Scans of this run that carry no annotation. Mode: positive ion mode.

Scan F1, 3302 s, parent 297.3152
54.909 (24), 56.943 (24), 69.031 (13), 71.040 (12), 73.060 (21), 75.003 (9), 83.044 (12), 85.043 (11), 91.009 (23), 92.972 (9), 95.057 (6), 107.045 (5), 109.127 (4), 111.102 (6), 120.939 (3), 123.058 (4), 134.982 (5), 136.991 (4), 167.119 (3), 172.918 (4), 199.182 (7), 223.208 (5), 225.072 (31), 226.133 (18), 227.021 (100), 227.956 (3), 228.990 (21), 231.002 (3), 237.047 (4), 241.075 (4), 265.105 (4), 267.069 (3), 279.176 (3), 280.983 (11), 282.890 (11), 283.298 (6)

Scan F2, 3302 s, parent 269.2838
56.966 (11), 69.092 (6), 81.065 (6), 82.995 (4), 97.007 (5), 98.959 (100), 109.022 (3), 125.005 (3), 195.074 (3), 209.102 (3)

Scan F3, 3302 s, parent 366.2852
56.900 (41), 58.908 (46), 59.938 (16), 68.986 (11), 78.959 (8), 80.991 (19), 83.096 (23), 88.067 (100), 94.945 (9), 97.134 (22), 101.010 (47), 109.000 (7), 111.020 (17), 114.137 (8), 114.981 (24), 123.003 (18), 124.142 (9), 124.954 (8), 135.151 (18), 137.921 (20), 138.885 (8), 149.155 (19), 157.098 (16), 215.012 (11), 221.977 (8), 250.161 (8), 251.074 (13), 262.244 (8), 263.986 (15), 268.128 (8), 282.212 (8), 288.850 (11), 303.889 (9), 324.217 (10), 348.415 (11), 349.408 (22)

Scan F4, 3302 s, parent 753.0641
88.058 (19), 89.034 (4), 102.015 (7), 184.024 (100), 309.049 (4), 356.116 (4), 356.838 (13), 379.412 (4), 384.693 (15), 403.168 (4), 424.806 (6), 426.749 (12), 427.393 (5), 432.945 (4), 437.761 (4), 441.816 (6), 468.901 (9), 482.582 (7), 483.661 (6), 484.216 (5), 495.983 (6), 502.281 (4), 511.120 (6), 514.951 (6), 520.855 (5), 525.731 (5), 529.718 (4), 552.808 (15), 553.123 (6), 554.577 (4), 556.817 (5), 584.937 (8), 632.940 (21), 675.000 (6), 683.097 (4), 694.278 (5)

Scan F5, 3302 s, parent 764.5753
88.073 (4), 102.081 (100), 103.119 (8), 159.075 (3), 185.133 (10), 202.019 (5), 203.139 (19), 213.132 (4), 281.152 (4), 367.234 (6), 467.654 (4), 525.682 (3), 552.178 (4), 564.509 (4), 571.668 (5), 576.505 (4), 624.586 (12), 645.131 (4), 645.438 (4), 659.793 (5), 704.421 (3), 705.574 (4), 729.548 (5), 734.653 (4), 747.983 (5)

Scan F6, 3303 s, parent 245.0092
54.924 (99), 56.040 (17), 57.080 (46), 68.960 (37), 71.007 (22), 81.090 (37), 83.005 (87), 84.049 (43), 95.046 (34), 96.956 (19), 99.041 (77), 100.080 (27), 109.024 (30), 115.004 (27), 118.967 (100), 121.059 (44), 123.115 (26), 125.066 (25), 133.141 (27), 142.110 (18), 143.095 (26), 145.023 (54), 146.993 (24), 149.019 (23), 156.911 (17), 160.966 (66), 162.898 (35), 175.114 (25), 183.026 (30), 186.125 (21), 188.962 (25), 199.140 (25), 203.129 (37), 216.993 (46), 218.955 (19), 227.282 (48)

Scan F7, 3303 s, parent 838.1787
95.117 (12), 102.124 (100), 184.169 (39), 311.332 (10), 342.389 (10), 355.910 (11), 384.952 (12), 387.293 (9), 397.388 (9), 402.683 (10), 413.679 (12), 426.751 (15), 428.677 (9), 439.778 (13), 455.866 (10), 464.156 (15), 465.935 (14), 468.836 (20), 469.941 (9), 484.825 (19), 510.936 (17), 525.855 (29), 529.135 (12), 532.812 (13), 553.011 (54), 554.181 (14), 560.777 (9), 564.517 (15), 566.528 (11), 575.841 (10), 584.007 (25), 585.025 (26), 705.024 (9), 744.110 (11), 779.790 (10), 821.549 (15)

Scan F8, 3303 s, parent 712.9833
353.766 (13), 380.809 (14), 381.701 (100), 382.826 (11), 396.750 (35), 422.747 (18), 423.916 (36), 424.253 (11), 435.005 (12), 437.975 (18), 438.650 (15), 439.013 (17), 440.878 (14), 465.802 (57), 469.952 (23), 480.797 (28), 491.591 (17), 494.960 (14), 502.820 (13), 507.789 (75), 508.162 (13), 511.863 (65), 518.953 (15), 528.885 (14), 539.901 (27), 560.940 (15), 561.876 (12), 562.307 (18), 571.526 (13), 575.826 (60), 576.774 (12), 589.026 (22), 594.659 (11), 603.100 (53), 608.070 (12), 649.152 (11)

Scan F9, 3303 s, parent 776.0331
102.057 (14), 358.680 (22), 385.686 (17), 386.690 (53), 400.766 (12), 402.862 (11), 426.921 (13), 428.246 (12), 428.838 (67), 442.799 (9), 444.018 (20), 468.934 (10), 469.878 (27), 470.810 (50), 474.714 (12), 485.815 (27), 512.028 (20), 512.866 (100), 516.684 (47), 517.230 (14), 518.054 (10), 527.909 (22), 528.822 (22), 544.787 (39), 545.223 (22), 554.947 (21), 565.928 (12), 567.147 (9), 567.930 (8), 580.882 (29), 581.216 (12), 594.049 (14), 607.934 (28), 608.343 (12), 612.957 (11), 717.994 (62)

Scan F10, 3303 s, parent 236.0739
54.975 (8), 55.973 (9), 57.000 (64), 57.975 (35), 58.970 (11), 77.084 (7), 80.980 (4), 95.024 (38), 96.092 (6), 102.111 (29), 103.984 (14), 105.120 (12), 107.106 (11), 109.095 (4), 111.002 (4), 113.128 (10), 119.022 (4), 121.007 (8), 123.017 (9), 135.105 (6), 140.978 (48), 147.972 (10), 149.808 (4), 157.047 (4), 159.162 (4), 164.057 (4), 176.080 (9), 178.902 (19), 180.080 (75), 190.240 (4), 194.046 (8), 203.147 (4), 207.991 (8), 218.245 (9), 219.056 (100), 220.019 (5)

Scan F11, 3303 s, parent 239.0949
56.954 (19), 59.902 (9), 73.886 (9), 83.042 (10), 88.085 (10), 89.121 (27), 90.118 (7), 90.866 (45), 91.925 (11), 92.990 (10), 95.118 (10), 96.076 (21), 96.960 (19), 100.875 (9), 101.861 (11), 104.946 (8), 109.011 (8), 111.098 (20), 120.053 (18), 124.055 (12), 134.161 (13), 137.929 (7), 142.068 (15), 148.932 (11), 163.125 (7), 163.991 (11), 166.129 (26), 170.009 (13), 180.006 (15), 181.777 (6), 184.015 (14), 193.899 (11), 197.996 (29), 212.097 (26), 222.187 (100), 223.068 (8)

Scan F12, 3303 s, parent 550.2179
220.975 (4), 222.071 (3), 223.032 (4), 227.003 (4), 240.072 (5), 297.167 (4), 356.714 (30), 384.749 (100), 426.800 (57), 468.882 (31), 510.936 (14)

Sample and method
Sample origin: Homo sapiens
MS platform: Orbitrap Eclipse
Material: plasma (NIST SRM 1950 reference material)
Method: MS/MS in quadrupole linear ion trap
Title: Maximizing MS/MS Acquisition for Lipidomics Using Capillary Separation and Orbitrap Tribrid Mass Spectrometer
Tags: lipidomics, nanoLC, tribrid instrument
